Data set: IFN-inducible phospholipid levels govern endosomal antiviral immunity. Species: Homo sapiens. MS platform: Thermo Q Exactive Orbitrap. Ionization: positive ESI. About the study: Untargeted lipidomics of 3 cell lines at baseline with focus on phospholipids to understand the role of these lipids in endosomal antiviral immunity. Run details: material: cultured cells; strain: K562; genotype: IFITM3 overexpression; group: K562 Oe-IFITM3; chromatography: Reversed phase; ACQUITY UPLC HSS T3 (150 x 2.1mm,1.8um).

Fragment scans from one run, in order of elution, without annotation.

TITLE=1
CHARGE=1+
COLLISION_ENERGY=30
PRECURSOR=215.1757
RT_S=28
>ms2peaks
    mz 96.866 abund 10.9
    mz 98.976 abund 100.0
    mz 114.092 abund 28.1
    mz 116.973 abund 16.0
    mz 116.986 abund 51.2
    mz 124.072 abund 12.5
    mz 133.975 abund 17.8
    mz 134.973 abund 20.5
    mz 138.047 abund 12.8
    mz 155.118 abund 32.5
    mz 158.012 abund 20.3
    mz 158.973 abund 18.7
    mz 175.985 abund 61.4
    mz 176.023 abund 26.0
    mz 176.983 abund 51.2
    mz 193.996 abund 32.3
    mz 194.993 abund 87.3
    mz 215.175 abund 35.2

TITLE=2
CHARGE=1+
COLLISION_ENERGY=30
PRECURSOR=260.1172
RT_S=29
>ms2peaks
    mz 98.976 abund 100.0
    mz 104.993 abund 5.8
    mz 114.983 abund 7.4
    mz 116.986 abund 47.4
    mz 134.997 abund 9.2
    mz 135.957 abund 5.6
    mz 140.002 abund 7.9
    mz 158.013 abund 17.0
    mz 158.973 abund 13.5
    mz 159.008 abund 4.5
    mz 160.046 abund 9.0
    mz 164.930 abund 14.3
    mz 175.985 abund 5.7
    mz 176.023 abund 14.7
    mz 176.983 abund 21.4
    mz 177.043 abund 9.4
    mz 177.980 abund 6.2
    mz 194.993 abund 9.7

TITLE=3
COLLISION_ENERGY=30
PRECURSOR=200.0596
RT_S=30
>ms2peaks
    mz 98.976 abund 88.6
    mz 114.983 abund 45.3
    mz 116.972 abund 38.5
    mz 116.986 abund 41.4
    mz 118.968 abund 17.7
    mz 131.995 abund 22.4
    mz 132.993 abund 14.4
    mz 133.991 abund 8.4
    mz 134.997 abund 15.5
    mz 135.956 abund 27.4
    mz 152.969 abund 7.3
    mz 153.967 abund 30.5
    mz 157.975 abund 20.7
    mz 158.972 abund 39.7
    mz 159.970 abund 8.0
    mz 175.985 abund 66.9
    mz 176.983 abund 100.0
    mz 177.980 abund 34.4

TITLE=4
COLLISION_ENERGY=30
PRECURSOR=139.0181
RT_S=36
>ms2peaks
    mz 55.055 abund 3.0
    mz 56.050 abund 18.2
    mz 57.071 abund 7.0
    mz 58.066 abund 100.0
    mz 67.055 abund 1.9
    mz 70.066 abund 10.1
    mz 72.082 abund 36.7
    mz 82.066 abund 1.9
    mz 83.086 abund 1.7
    mz 84.081 abund 20.8
    mz 86.097 abund 3.6
    mz 95.086 abund 1.4
    mz 98.976 abund 5.3
    mz 116.972 abund 6.0
    mz 116.986 abund 4.0
    mz 117.970 abund 2.7
    mz 124.113 abund 3.9
    mz 136.062 abund 2.6

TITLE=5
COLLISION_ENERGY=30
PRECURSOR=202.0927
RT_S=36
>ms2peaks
    mz 98.976 abund 86.2
    mz 114.983 abund 54.9
    mz 116.973 abund 17.3
    mz 116.986 abund 42.8
    mz 118.968 abund 20.4
    mz 131.995 abund 9.3
    mz 132.993 abund 18.4
    mz 133.991 abund 14.9
    mz 134.997 abund 18.1
    mz 135.957 abund 26.9
    mz 153.967 abund 36.2
    mz 158.012 abund 6.5
    mz 158.972 abund 43.9
    mz 159.971 abund 7.7
    mz 160.046 abund 7.2
    mz 175.985 abund 24.6
    mz 176.983 abund 100.0
    mz 177.980 abund 34.1

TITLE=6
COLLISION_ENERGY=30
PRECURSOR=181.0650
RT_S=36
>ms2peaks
    mz 98.976 abund 100.0
    mz 116.973 abund 7.8
    mz 116.986 abund 46.8
    mz 118.968 abund 4.2
    mz 119.019 abund 4.5
    mz 134.997 abund 16.4
    mz 138.993 abund 4.6
    mz 139.988 abund 3.8
    mz 140.002 abund 4.4
    mz 140.105 abund 3.1
    mz 140.991 abund 4.1
    mz 141.139 abund 1.9
    mz 142.035 abund 6.6
    mz 142.123 abund 2.7
    mz 158.012 abund 3.8
    mz 160.046 abund 9.6
    mz 178.055 abund 1.8
    mz 178.122 abund 2.1

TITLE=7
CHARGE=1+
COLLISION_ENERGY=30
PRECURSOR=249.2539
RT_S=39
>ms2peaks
    mz 90.092 abund 3.8
    mz 118.123 abund 32.5
    mz 132.138 abund 100.0
    mz 133.142 abund 8.5

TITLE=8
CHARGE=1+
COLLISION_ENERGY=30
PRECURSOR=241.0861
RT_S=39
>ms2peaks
    mz 98.976 abund 100.0
    mz 103.076 abund 3.4
    mz 114.983 abund 5.9
    mz 116.972 abund 5.3
    mz 116.986 abund 38.2
    mz 134.996 abund 11.4
    mz 140.002 abund 12.5
    mz 142.035 abund 4.7
    mz 157.974 abund 5.1
    mz 158.013 abund 20.4
    mz 158.972 abund 12.2
    mz 159.970 abund 3.0
    mz 160.045 abund 9.6
    mz 175.985 abund 14.4
    mz 176.023 abund 6.5
    mz 176.983 abund 17.3
    mz 177.043 abund 3.2
    mz 177.981 abund 8.7

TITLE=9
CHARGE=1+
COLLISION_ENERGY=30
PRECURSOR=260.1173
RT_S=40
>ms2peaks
    mz 92.079 abund 5.2
    mz 98.976 abund 100.0
    mz 104.993 abund 7.9
    mz 114.983 abund 6.5
    mz 116.986 abund 52.5
    mz 134.997 abund 17.4
    mz 140.002 abund 9.3
    mz 153.967 abund 5.9
    mz 158.013 abund 22.9
    mz 158.972 abund 18.2
    mz 160.045 abund 14.1
    mz 164.930 abund 10.8
    mz 175.985 abund 11.3
    mz 176.023 abund 12.3
    mz 176.983 abund 29.3
    mz 177.044 abund 8.0
    mz 177.980 abund 6.6
    mz 194.994 abund 8.3

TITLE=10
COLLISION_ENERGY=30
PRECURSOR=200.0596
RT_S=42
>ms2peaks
    mz 98.976 abund 86.7
    mz 114.983 abund 46.9
    mz 116.972 abund 38.8
    mz 116.986 abund 43.9
    mz 118.968 abund 15.0
    mz 131.996 abund 20.0
    mz 132.993 abund 14.7
    mz 133.991 abund 12.2
    mz 134.996 abund 17.0
    mz 135.957 abund 30.7
    mz 152.969 abund 7.5
    mz 153.967 abund 32.1
    mz 157.975 abund 18.9
    mz 158.972 abund 45.3
    mz 159.970 abund 10.6
    mz 175.985 abund 71.3
    mz 176.983 abund 100.0
    mz 177.980 abund 33.5

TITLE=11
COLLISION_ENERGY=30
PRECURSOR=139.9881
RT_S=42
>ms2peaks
    mz 55.055 abund 3.1
    mz 56.050 abund 17.9
    mz 57.071 abund 6.9
    mz 58.066 abund 100.0
    mz 59.069 abund 3.0
    mz 70.066 abund 8.3
    mz 72.045 abund 2.5
    mz 72.082 abund 39.7
    mz 82.066 abund 2.9
    mz 83.086 abund 3.1
    mz 84.081 abund 24.5
    mz 86.097 abund 3.2
    mz 98.976 abund 5.4
    mz 113.096 abund 3.8
    mz 116.972 abund 5.8
    mz 124.112 abund 3.8
    mz 138.091 abund 3.3
    mz 138.128 abund 4.2

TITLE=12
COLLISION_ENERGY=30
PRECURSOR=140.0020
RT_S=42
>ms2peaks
    mz 55.055 abund 3.4
    mz 56.050 abund 17.9
    mz 57.071 abund 7.7
    mz 58.066 abund 100.0
    mz 59.069 abund 3.5
    mz 67.055 abund 2.5
    mz 70.066 abund 9.0
    mz 72.082 abund 35.4
    mz 82.066 abund 2.8
    mz 84.081 abund 24.6
    mz 86.097 abund 3.7
    mz 98.976 abund 5.0
    mz 113.096 abund 4.4
    mz 116.972 abund 7.5
    mz 117.970 abund 3.2
    mz 118.968 abund 3.0
    mz 124.112 abund 4.1
    mz 138.127 abund 4.9

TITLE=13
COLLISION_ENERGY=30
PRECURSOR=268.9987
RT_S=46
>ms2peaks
    mz 69.071 abund 29.7
    mz 95.086 abund 50.3
    mz 97.044 abund 27.6
    mz 98.985 abund 41.6
    mz 104.993 abund 100.0
    mz 207.117 abund 29.9

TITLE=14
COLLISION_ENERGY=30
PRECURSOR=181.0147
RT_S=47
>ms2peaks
    mz 98.976 abund 100.0
    mz 116.973 abund 7.4
    mz 116.986 abund 52.2
    mz 118.968 abund 4.5
    mz 119.019 abund 3.3
    mz 127.016 abund 2.8
    mz 134.997 abund 15.3
    mz 138.993 abund 5.7
    mz 139.988 abund 6.5
    mz 140.002 abund 4.1
    mz 140.105 abund 3.7
    mz 140.991 abund 2.6
    mz 141.984 abund 2.1
    mz 142.035 abund 8.2
    mz 142.123 abund 4.1
    mz 142.948 abund 2.3
    mz 158.013 abund 5.0
    mz 160.045 abund 9.0

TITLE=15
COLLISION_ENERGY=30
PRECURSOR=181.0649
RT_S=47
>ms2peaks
    mz 86.097 abund 2.6
    mz 98.976 abund 100.0
    mz 99.979 abund 2.9
    mz 116.973 abund 11.8
    mz 116.986 abund 50.1
    mz 117.970 abund 3.1
    mz 118.967 abund 6.4
    mz 119.019 abund 4.8
    mz 134.997 abund 17.7
    mz 138.993 abund 6.1
    mz 139.988 abund 6.8
    mz 140.002 abund 4.0
    mz 142.035 abund 7.6
    mz 142.123 abund 5.4
    mz 142.949 abund 2.7
    mz 158.012 abund 3.2
    mz 160.045 abund 10.2
    mz 178.122 abund 2.6

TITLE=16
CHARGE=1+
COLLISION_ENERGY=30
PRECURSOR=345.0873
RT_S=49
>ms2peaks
    mz 92.077 abund 0.5
    mz 301.098 abund 0.6
    mz 345.087 abund 100.0

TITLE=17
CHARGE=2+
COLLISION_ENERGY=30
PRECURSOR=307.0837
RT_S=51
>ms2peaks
    mz 76.022 abund 22.8
    mz 76.040 abund 18.9
    mz 81.071 abund 11.9
    mz 84.045 abund 39.6
    mz 130.050 abund 59.0
    mz 147.841 abund 12.3
    mz 149.039 abund 12.9
    mz 177.033 abund 100.0
    mz 177.448 abund 11.3
    mz 177.865 abund 11.4
    mz 179.049 abund 15.7
    mz 200.058 abund 12.4
    mz 231.044 abund 12.7
    mz 316.257 abund 14.1
    mz 333.134 abund 14.3
    mz 338.800 abund 11.8
    mz 479.706 abund 13.9
    mz 559.718 abund 13.0

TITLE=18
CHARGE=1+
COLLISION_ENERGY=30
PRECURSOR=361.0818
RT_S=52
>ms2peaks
    mz 54.917 abund 3.2
    mz 74.899 abund 4.2
    mz 152.056 abund 9.9
    mz 217.065 abund 4.9
    mz 343.072 abund 39.7
    mz 344.074 abund 9.5
    mz 361.082 abund 100.0

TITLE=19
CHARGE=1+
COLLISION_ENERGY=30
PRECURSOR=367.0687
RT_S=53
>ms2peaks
    mz 54.712 abund 69.7
    mz 72.063 abund 76.6
    mz 75.698 abund 90.7
    mz 77.794 abund 79.0
    mz 87.845 abund 86.1
    mz 130.050 abund 100.0
    mz 134.637 abund 90.9
    mz 196.684 abund 87.6
    mz 199.898 abund 86.1

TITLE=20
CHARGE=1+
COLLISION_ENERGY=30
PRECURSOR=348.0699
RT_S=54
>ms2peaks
    mz 136.061 abund 1.1
    mz 301.095 abund 1.4
    mz 345.087 abund 100.0
    mz 346.090 abund 53.5

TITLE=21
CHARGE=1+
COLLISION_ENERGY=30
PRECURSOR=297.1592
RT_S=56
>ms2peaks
    mz 59.061 abund 100.0
    mz 60.065 abund 2.4
    mz 84.056 abund 4.4
    mz 89.061 abund 1.9
    mz 92.078 abund 1.9
    mz 98.985 abund 23.3
    mz 136.931 abund 2.0
    mz 154.942 abund 6.5
    mz 172.952 abund 4.1
    mz 196.929 abund 1.7
    mz 213.942 abund 2.2
    mz 213.979 abund 1.8
    mz 214.939 abund 2.8
    mz 239.106 abund 34.0
    mz 240.108 abund 2.2
    mz 256.262 abund 3.4
    mz 271.891 abund 2.9
    mz 295.024 abund 2.3

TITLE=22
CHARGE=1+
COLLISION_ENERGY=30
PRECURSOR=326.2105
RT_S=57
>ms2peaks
    mz 88.113 abund 25.7
    mz 89.116 abund 1.6
    mz 142.948 abund 1.4
    mz 146.982 abund 4.6
    mz 164.930 abund 100.0
    mz 166.934 abund 1.7
    mz 186.912 abund 1.4
    mz 206.055 abund 10.4
    mz 239.105 abund 6.0
    mz 240.109 abund 1.3
    mz 266.878 abund 11.1
    mz 283.038 abund 1.1
    mz 283.070 abund 27.9
    mz 284.073 abund 3.3
    mz 284.889 abund 1.7
    mz 285.069 abund 2.7

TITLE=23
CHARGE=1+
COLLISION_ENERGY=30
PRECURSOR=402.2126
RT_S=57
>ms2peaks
    mz 80.948 abund 2.5
    mz 97.975 abund 1.4
    mz 164.930 abund 100.0
    mz 186.912 abund 6.3
    mz 222.889 abund 1.1
    mz 244.871 abund 4.1
    mz 246.867 abund 4.6
    mz 266.878 abund 32.1
    mz 283.070 abund 24.7
    mz 284.073 abund 2.8
    mz 284.889 abund 11.6
    mz 285.067 abund 1.4
    mz 288.860 abund 47.3
    mz 306.871 abund 25.1
    mz 328.853 abund 5.4
    mz 346.863 abund 2.1
    mz 368.826 abund 7.1
    mz 386.835 abund 1.7

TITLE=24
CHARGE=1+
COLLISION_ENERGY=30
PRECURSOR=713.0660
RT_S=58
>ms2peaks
    mz 92.074 abund 25.5
    mz 93.019 abund 31.0
    mz 177.044 abund 88.1
    mz 179.040 abund 100.0
    mz 181.999 abund 89.3
    mz 183.996 abund 46.8
    mz 285.048 abund 43.8
    mz 287.044 abund 44.2
    mz 288.005 abund 40.7
    mz 290.002 abund 51.3
    mz 338.049 abund 56.6
    mz 340.048 abund 49.6
    mz 341.008 abund 43.8
    mz 343.006 abund 56.5
    mz 364.828 abund 27.2
    mz 386.812 abund 60.3
    mz 444.771 abund 71.5
    mz 502.728 abund 38.4

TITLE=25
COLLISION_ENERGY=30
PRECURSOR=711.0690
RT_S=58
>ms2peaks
    mz 80.949 abund 38.4
    mz 103.975 abund 24.3
    mz 124.918 abund 23.8
    mz 177.043 abund 100.0
    mz 179.041 abund 65.9
    mz 181.999 abund 34.7
    mz 248.877 abund 27.6
    mz 275.177 abund 25.2
    mz 283.050 abund 41.6
    mz 285.046 abund 82.9
    mz 338.050 abund 62.5
    mz 340.045 abund 30.9
    mz 341.009 abund 33.4
    mz 386.810 abund 37.0
    mz 422.788 abund 27.1
    mz 444.772 abund 52.0
    mz 524.153 abund 28.3
    mz 614.238 abund 25.0

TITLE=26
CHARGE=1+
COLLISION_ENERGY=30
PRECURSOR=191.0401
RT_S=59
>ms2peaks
    mz 62.983 abund 7.0
    mz 80.949 abund 5.9
    mz 104.993 abund 100.0
    mz 105.996 abund 66.9
    mz 106.997 abund 32.8
    mz 149.024 abund 6.5
    mz 168.184 abund 3.4
    mz 170.154 abund 14.9
    mz 173.029 abund 11.3
    mz 191.040 abund 71.8

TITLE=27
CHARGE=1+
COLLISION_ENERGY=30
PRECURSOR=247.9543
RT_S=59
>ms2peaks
    mz 80.949 abund 91.7
    mz 82.946 abund 81.0
    mz 104.993 abund 100.0
    mz 105.996 abund 3.9
    mz 162.951 abund 1.2
    mz 164.930 abund 11.5
    mz 186.912 abund 11.7
    mz 186.995 abund 3.4
    mz 204.922 abund 2.1

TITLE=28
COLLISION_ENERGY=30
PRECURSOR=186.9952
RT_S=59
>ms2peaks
    mz 104.993 abund 100.0
    mz 105.996 abund 2.4

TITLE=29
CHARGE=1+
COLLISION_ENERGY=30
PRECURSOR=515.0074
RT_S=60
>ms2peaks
    mz 104.993 abund 95.1
    mz 105.996 abund 2.4
    mz 186.912 abund 1.3
    mz 186.995 abund 100.0
    mz 187.999 abund 5.3
    mz 268.917 abund 2.0
    mz 268.998 abund 38.7
    mz 270.001 abund 2.9

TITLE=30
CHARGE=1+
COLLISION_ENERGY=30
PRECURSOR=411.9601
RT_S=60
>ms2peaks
    mz 80.949 abund 25.2
    mz 82.946 abund 22.9
    mz 92.078 abund 1.1
    mz 96.922 abund 1.5
    mz 104.993 abund 100.0
    mz 105.996 abund 3.3
    mz 162.951 abund 2.2
    mz 164.947 abund 2.3
    mz 186.912 abund 8.4
    mz 186.995 abund 35.4
    mz 187.999 abund 3.5
    mz 188.999 abund 1.0
    mz 244.954 abund 4.4
    mz 246.868 abund 1.3
    mz 246.951 abund 3.1
    mz 268.915 abund 5.6
    mz 268.998 abund 2.4

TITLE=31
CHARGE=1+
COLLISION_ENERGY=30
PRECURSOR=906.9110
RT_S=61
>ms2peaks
    mz 80.949 abund 7.9
    mz 96.922 abund 11.0
    mz 104.993 abund 72.1
    mz 120.966 abund 10.6
    mz 186.995 abund 88.0
    mz 187.999 abund 6.0
    mz 202.969 abund 10.1
    mz 244.954 abund 43.3
    mz 246.951 abund 17.4
    mz 260.928 abund 12.3
    mz 268.998 abund 100.0
    mz 270.001 abund 12.5
    mz 284.972 abund 17.2
    mz 350.919 abund 6.3
    mz 351.002 abund 5.2
    mz 408.961 abund 9.1
    mz 433.005 abund 10.7
    mz 490.965 abund 6.0

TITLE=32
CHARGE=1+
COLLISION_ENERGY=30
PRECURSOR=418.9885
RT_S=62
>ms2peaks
    mz 80.949 abund 2.3
    mz 90.977 abund 8.9
    mz 104.993 abund 100.0
    mz 105.996 abund 2.2
    mz 172.980 abund 11.7
    mz 186.912 abund 1.6
    mz 186.995 abund 49.3
    mz 187.999 abund 2.5
    mz 254.983 abund 3.1
    mz 268.998 abund 2.7

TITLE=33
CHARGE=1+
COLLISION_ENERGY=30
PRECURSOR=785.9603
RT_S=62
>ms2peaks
    mz 80.949 abund 12.2
    mz 96.922 abund 23.9
    mz 98.919 abund 8.0
    mz 104.993 abund 91.6
    mz 120.967 abund 16.9
    mz 128.954 abund 34.5
    mz 186.995 abund 91.4
    mz 202.969 abund 19.7
    mz 244.954 abund 44.2
    mz 246.951 abund 19.9
    mz 260.928 abund 23.5
    mz 262.926 abund 7.0
    mz 268.998 abund 100.0
    mz 284.973 abund 16.8
    mz 292.960 abund 21.1
    mz 350.918 abund 7.1
    mz 408.961 abund 9.2
    mz 433.006 abund 8.4

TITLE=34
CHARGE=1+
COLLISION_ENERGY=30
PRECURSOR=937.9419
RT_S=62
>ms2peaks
    mz 80.949 abund 7.3
    mz 96.922 abund 5.1
    mz 104.993 abund 44.8
    mz 120.966 abund 15.6
    mz 186.995 abund 63.9
    mz 202.969 abund 30.0
    mz 244.954 abund 40.2
    mz 246.951 abund 18.9
    mz 260.928 abund 6.8
    mz 268.917 abund 4.6
    mz 268.998 abund 100.0
    mz 284.972 abund 50.9
    mz 350.918 abund 8.2
    mz 351.002 abund 5.0
    mz 366.973 abund 4.5
    mz 408.960 abund 9.5
    mz 433.004 abund 13.1
    mz 448.977 abund 7.6

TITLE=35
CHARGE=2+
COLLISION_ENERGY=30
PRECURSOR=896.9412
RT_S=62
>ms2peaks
    mz 186.995 abund 51.6
    mz 202.969 abund 9.6
    mz 244.954 abund 28.6
    mz 246.951 abund 12.3
    mz 254.982 abund 7.9
    mz 260.928 abund 16.0
    mz 262.925 abund 12.4
    mz 268.998 abund 100.0
    mz 270.002 abund 7.1
    mz 284.972 abund 17.7
    mz 350.918 abund 6.4
    mz 351.002 abund 7.2
    mz 408.960 abund 10.7
    mz 433.005 abund 14.3
    mz 466.917 abund 4.9
    mz 490.963 abund 10.1
    mz 492.962 abund 4.6
    mz 515.008 abund 5.6

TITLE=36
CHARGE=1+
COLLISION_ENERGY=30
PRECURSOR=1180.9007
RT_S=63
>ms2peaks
    mz 104.993 abund 33.1
    mz 120.966 abund 5.6
    mz 186.995 abund 60.8
    mz 202.969 abund 11.3
    mz 244.954 abund 24.4
    mz 246.951 abund 7.1
    mz 260.928 abund 5.3
    mz 268.998 abund 100.0
    mz 270.002 abund 7.0
    mz 284.973 abund 19.2
    mz 292.959 abund 4.1
    mz 350.918 abund 3.8
    mz 351.002 abund 6.9
    mz 408.960 abund 11.5
    mz 433.004 abund 18.4
    mz 466.919 abund 4.0
    mz 490.964 abund 8.8
    mz 515.007 abund 12.0

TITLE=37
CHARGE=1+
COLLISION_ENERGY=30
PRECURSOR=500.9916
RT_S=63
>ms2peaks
    mz 80.948 abund 1.1
    mz 90.977 abund 5.2
    mz 104.993 abund 100.0
    mz 105.996 abund 2.2
    mz 172.980 abund 15.2
    mz 186.912 abund 1.7
    mz 186.995 abund 97.0
    mz 187.999 abund 5.0
    mz 254.983 abund 14.8
    mz 268.916 abund 4.4
    mz 268.998 abund 29.7
    mz 270.001 abund 2.1
    mz 350.918 abund 1.7

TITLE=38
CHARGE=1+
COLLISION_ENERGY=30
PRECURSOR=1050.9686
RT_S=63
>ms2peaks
    mz 104.993 abund 34.1
    mz 120.966 abund 4.8
    mz 186.995 abund 55.6
    mz 187.999 abund 3.9
    mz 202.970 abund 6.7
    mz 244.954 abund 18.8
    mz 246.951 abund 4.9
    mz 254.983 abund 4.1
    mz 260.927 abund 3.7
    mz 268.998 abund 100.0
    mz 270.002 abund 6.1
    mz 284.972 abund 11.2
    mz 350.918 abund 5.3
    mz 351.001 abund 7.4
    mz 408.961 abund 7.5
    mz 433.004 abund 18.7
    mz 490.963 abund 4.9
    mz 515.007 abund 7.8

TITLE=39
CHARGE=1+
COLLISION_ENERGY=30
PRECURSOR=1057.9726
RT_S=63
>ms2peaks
    mz 96.922 abund 4.8
    mz 104.993 abund 38.1
    mz 120.967 abund 7.8
    mz 186.995 abund 58.3
    mz 202.969 abund 14.3
    mz 244.954 abund 15.9
    mz 246.951 abund 6.8
    mz 254.983 abund 4.9
    mz 260.928 abund 11.0
    mz 268.998 abund 100.0
    mz 270.002 abund 5.7
    mz 284.972 abund 19.0
    mz 350.917 abund 4.9
    mz 351.000 abund 6.5
    mz 408.959 abund 5.6
    mz 433.005 abund 17.2
    mz 490.958 abund 6.9
    mz 515.008 abund 8.5

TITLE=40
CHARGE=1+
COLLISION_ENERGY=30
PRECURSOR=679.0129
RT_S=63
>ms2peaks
    mz 104.993 abund 52.2
    mz 105.996 abund 1.3
    mz 186.995 abund 95.5
    mz 187.999 abund 4.1
    mz 202.969 abund 1.0
    mz 268.916 abund 7.7
    mz 268.998 abund 100.0
    mz 270.002 abund 8.0
    mz 271.004 abund 1.9
    mz 350.918 abund 5.6
    mz 351.002 abund 1.7
    mz 433.006 abund 2.1

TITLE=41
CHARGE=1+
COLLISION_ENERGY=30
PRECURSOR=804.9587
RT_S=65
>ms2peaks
    mz 80.949 abund 3.9
    mz 104.993 abund 60.9
    mz 120.967 abund 6.1
    mz 128.954 abund 3.9
    mz 186.995 abund 80.6
    mz 202.969 abund 8.3
    mz 228.984 abund 3.9
    mz 244.954 abund 19.8
    mz 246.951 abund 7.9
    mz 254.983 abund 8.6
    mz 268.916 abund 5.7
    mz 268.998 abund 100.0
    mz 270.002 abund 7.9
    mz 284.973 abund 8.9
    mz 292.960 abund 4.6
    mz 350.917 abund 12.5
    mz 351.002 abund 3.6
    mz 433.004 abund 10.1

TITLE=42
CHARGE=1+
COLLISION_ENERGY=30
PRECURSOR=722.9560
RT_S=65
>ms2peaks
    mz 80.948 abund 6.3
    mz 104.993 abund 91.5
    mz 120.967 abund 4.5
    mz 128.954 abund 6.5
    mz 186.995 abund 100.0
    mz 202.969 abund 6.3
    mz 226.987 abund 8.0
    mz 228.984 abund 9.9
    mz 244.954 abund 26.6
    mz 246.951 abund 7.7
    mz 254.983 abund 11.5
    mz 268.916 abund 9.6
    mz 268.998 abund 91.7
    mz 270.002 abund 5.6
    mz 284.971 abund 6.5
    mz 292.960 abund 7.2
    mz 350.918 abund 16.1
    mz 433.003 abund 5.7

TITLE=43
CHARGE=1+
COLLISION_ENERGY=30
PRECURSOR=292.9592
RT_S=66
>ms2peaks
    mz 90.977 abund 1.7
    mz 104.993 abund 9.7
    mz 128.954 abund 100.0
    mz 129.957 abund 1.4
    mz 186.995 abund 1.0

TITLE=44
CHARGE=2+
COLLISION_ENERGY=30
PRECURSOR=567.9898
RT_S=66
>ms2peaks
    mz 104.993 abund 99.8
    mz 128.954 abund 55.2
    mz 144.928 abund 9.3
    mz 172.980 abund 19.3
    mz 186.995 abund 100.0
    mz 254.983 abund 32.3
    mz 260.846 abund 7.5
    mz 268.916 abund 17.3
    mz 268.998 abund 52.8
    mz 284.889 abund 11.0
    mz 292.959 abund 47.6
    mz 342.848 abund 6.5
    mz 344.824 abund 7.6
    mz 350.918 abund 17.0
    mz 374.962 abund 12.9
    mz 384.820 abund 8.5
    mz 456.886 abund 8.4
    mz 538.887 abund 5.8

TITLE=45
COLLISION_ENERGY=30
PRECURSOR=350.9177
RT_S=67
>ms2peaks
    mz 104.993 abund 100.0
    mz 105.996 abund 1.8
    mz 186.912 abund 16.1
    mz 186.995 abund 40.2
    mz 187.999 abund 1.8
    mz 204.923 abund 2.2
    mz 268.915 abund 4.1
    mz 268.997 abund 1.6

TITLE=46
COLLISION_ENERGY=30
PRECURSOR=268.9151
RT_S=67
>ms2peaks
    mz 104.993 abund 100.0
    mz 105.996 abund 2.6
    mz 186.912 abund 4.0
    mz 186.995 abund 6.7

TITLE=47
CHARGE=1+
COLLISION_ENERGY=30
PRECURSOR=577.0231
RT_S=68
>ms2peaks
    mz 82.946 abund 4.4
    mz 104.993 abund 64.8
    mz 128.954 abund 17.1
    mz 167.008 abund 23.0
    mz 186.912 abund 26.8
    mz 186.995 abund 60.0
    mz 187.999 abund 3.3
    mz 204.923 abund 5.6
    mz 226.904 abund 4.1
    mz 246.951 abund 5.2
    mz 249.011 abund 14.0
    mz 268.915 abund 100.0
    mz 268.998 abund 17.3
    mz 269.920 abund 4.6
    mz 292.960 abund 4.4
    mz 331.014 abund 8.7
    mz 350.918 abund 34.8
    mz 351.921 abund 3.1

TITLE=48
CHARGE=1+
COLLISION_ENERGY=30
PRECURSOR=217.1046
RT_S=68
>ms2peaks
    mz 62.077 abund 1.3
    mz 62.983 abund 1.4
    mz 78.956 abund 2.2
    mz 90.977 abund 2.3
    mz 98.976 abund 6.4
    mz 104.993 abund 7.1
    mz 116.986 abund 2.2
    mz 136.940 abund 14.8
    mz 153.967 abund 3.3
    mz 175.986 abund 1.9
    mz 176.066 abund 6.2
    mz 176.983 abund 4.0
    mz 194.993 abund 2.4
    mz 217.105 abund 100.0

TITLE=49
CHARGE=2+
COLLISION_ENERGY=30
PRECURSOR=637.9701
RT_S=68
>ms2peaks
    mz 104.993 abund 100.0
    mz 128.954 abund 83.5
    mz 144.928 abund 66.9
    mz 186.913 abund 16.7
    mz 186.995 abund 76.4
    mz 226.905 abund 20.8
    mz 226.987 abund 31.4
    mz 228.984 abund 37.8
    mz 244.955 abund 18.4
    mz 268.914 abund 55.4
    mz 268.998 abund 53.3
    mz 292.959 abund 26.8
    mz 308.906 abund 34.1
    mz 310.040 abund 13.8
    mz 350.916 abund 37.5
    mz 368.845 abund 23.2
    mz 450.848 abund 17.4
    mz 596.926 abund 16.8

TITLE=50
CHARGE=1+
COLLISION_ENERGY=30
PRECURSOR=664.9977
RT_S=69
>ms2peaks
    mz 89.061 abund 3.3
    mz 104.993 abund 63.1
    mz 120.966 abund 4.9
    mz 128.954 abund 24.7
    mz 162.836 abund 3.8
    mz 168.997 abund 3.4
    mz 172.980 abund 10.4
    mz 186.995 abund 94.8
    mz 188.000 abund 4.2
    mz 202.970 abund 4.6
    mz 254.983 abund 24.7
    mz 268.916 abund 25.2
    mz 268.998 abund 100.0
    mz 270.003 abund 6.5
    mz 336.903 abund 5.7
    mz 350.917 abund 19.4
    mz 386.237 abund 4.1
    mz 469.364 abund 3.8

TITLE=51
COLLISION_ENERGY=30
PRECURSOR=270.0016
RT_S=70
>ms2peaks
    mz 104.993 abund 100.0
    mz 105.996 abund 2.2
    mz 186.912 abund 6.3
    mz 186.996 abund 6.8

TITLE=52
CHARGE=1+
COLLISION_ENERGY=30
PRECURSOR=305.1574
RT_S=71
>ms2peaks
    mz 62.982 abund 4.4
    mz 104.993 abund 17.5
    mz 164.858 abund 3.0
    mz 164.930 abund 37.3
    mz 181.024 abund 3.9
    mz 186.912 abund 32.6
    mz 204.923 abund 7.8
    mz 244.870 abund 4.0
    mz 246.866 abund 3.3
    mz 288.860 abund 25.9
    mz 303.140 abund 3.6
    mz 305.157 abund 100.0

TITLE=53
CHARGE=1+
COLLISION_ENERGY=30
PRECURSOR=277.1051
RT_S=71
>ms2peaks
    mz 57.071 abund 11.8
    mz 71.986 abund 7.2
    mz 85.980 abund 8.3
    mz 98.976 abund 11.2
    mz 128.954 abund 100.0
    mz 149.023 abund 44.1
    mz 164.930 abund 9.6
    mz 180.904 abund 37.5
    mz 210.006 abund 9.0
    mz 219.112 abund 12.6
    mz 275.110 abund 10.8
    mz 275.145 abund 27.7

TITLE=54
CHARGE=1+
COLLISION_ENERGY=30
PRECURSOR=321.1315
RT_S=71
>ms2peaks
    mz 63.052 abund 8.4
    mz 67.028 abund 8.1
    mz 101.884 abund 8.4
    mz 104.993 abund 100.0
    mz 128.953 abund 14.9
    mz 164.931 abund 43.5
    mz 172.980 abund 9.5
    mz 179.802 abund 8.4
    mz 180.904 abund 18.7
    mz 186.912 abund 13.1
    mz 280.909 abund 18.2
    mz 304.024 abund 9.1
    mz 304.707 abund 9.4
    mz 304.833 abund 15.5
    mz 319.136 abund 24.3
    mz 319.171 abund 20.6
    mz 321.131 abund 14.1

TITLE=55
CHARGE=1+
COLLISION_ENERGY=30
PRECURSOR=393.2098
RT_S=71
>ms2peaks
    mz 52.013 abund 7.8
    mz 59.061 abund 8.3
    mz 62.983 abund 35.4
    mz 64.978 abund 12.3
    mz 83.871 abund 8.1
    mz 104.993 abund 100.0
    mz 128.954 abund 30.3
    mz 144.928 abund 31.7
    mz 144.985 abund 26.6
    mz 149.023 abund 31.4
    mz 186.912 abund 54.8
    mz 186.995 abund 74.6
    mz 204.923 abund 11.1
    mz 226.905 abund 37.5
    mz 226.988 abund 9.2
    mz 261.798 abund 9.2
    mz 268.915 abund 18.4
    mz 393.209 abund 82.7

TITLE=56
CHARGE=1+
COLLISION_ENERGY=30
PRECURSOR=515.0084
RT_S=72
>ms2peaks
    mz 87.124 abund 3.6
    mz 104.993 abund 85.4
    mz 128.954 abund 24.5
    mz 144.927 abund 5.0
    mz 186.912 abund 16.6
    mz 186.995 abund 100.0
    mz 202.969 abund 7.0
    mz 226.905 abund 10.9
    mz 268.915 abund 24.3
    mz 268.999 abund 35.0
    mz 308.906 abund 5.1
    mz 350.918 abund 9.2

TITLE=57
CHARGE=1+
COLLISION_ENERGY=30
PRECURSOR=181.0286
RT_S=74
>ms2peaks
    mz 86.097 abund 11.9
    mz 97.050 abund 10.7
    mz 98.058 abund 16.0
    mz 98.976 abund 95.8
    mz 116.986 abund 46.8
    mz 124.938 abund 12.9
    mz 125.000 abund 6.0
    mz 134.996 abund 14.2
    mz 138.993 abund 9.0
    mz 140.105 abund 100.0
    mz 141.108 abund 7.5
    mz 142.035 abund 5.5
    mz 142.123 abund 5.8
    mz 142.948 abund 44.0
    mz 158.012 abund 4.5
    mz 160.045 abund 6.2
    mz 164.930 abund 5.8
    mz 178.123 abund 7.7

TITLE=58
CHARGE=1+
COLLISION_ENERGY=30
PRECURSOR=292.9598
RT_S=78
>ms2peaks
    mz 70.068 abund 5.1
    mz 79.018 abund 5.8
    mz 126.107 abund 6.5
    mz 128.954 abund 100.0
    mz 158.828 abund 5.3
    mz 263.198 abund 6.1

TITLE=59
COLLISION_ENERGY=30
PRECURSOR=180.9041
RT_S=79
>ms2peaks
    mz 86.097 abund 4.8
    mz 98.058 abund 11.4
    mz 98.976 abund 100.0
    mz 116.972 abund 8.1
    mz 116.986 abund 59.8
    mz 118.967 abund 5.5
    mz 134.997 abund 19.5
    mz 138.993 abund 5.2
    mz 140.001 abund 4.2
    mz 140.105 abund 71.3
    mz 141.107 abund 6.1
    mz 142.035 abund 5.5
    mz 142.122 abund 4.9
    mz 142.948 abund 8.8
    mz 158.013 abund 4.7
    mz 160.046 abund 7.1
    mz 178.123 abund 5.3
    mz 180.904 abund 9.4

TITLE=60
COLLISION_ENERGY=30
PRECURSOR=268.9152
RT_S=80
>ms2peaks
    mz 55.083 abund 2.6
    mz 61.006 abund 2.5
    mz 81.071 abund 3.9
    mz 83.086 abund 3.5
    mz 91.917 abund 2.5
    mz 92.078 abund 4.0
    mz 95.086 abund 4.2
    mz 98.984 abund 3.4
    mz 104.993 abund 100.0
    mz 128.953 abund 5.6
    mz 141.072 abund 2.8
    mz 144.927 abund 3.6
    mz 164.930 abund 4.7
    mz 186.912 abund 43.8
    mz 186.995 abund 6.5
    mz 204.923 abund 10.2
    mz 226.904 abund 8.4
    mz 262.000 abund 3.0
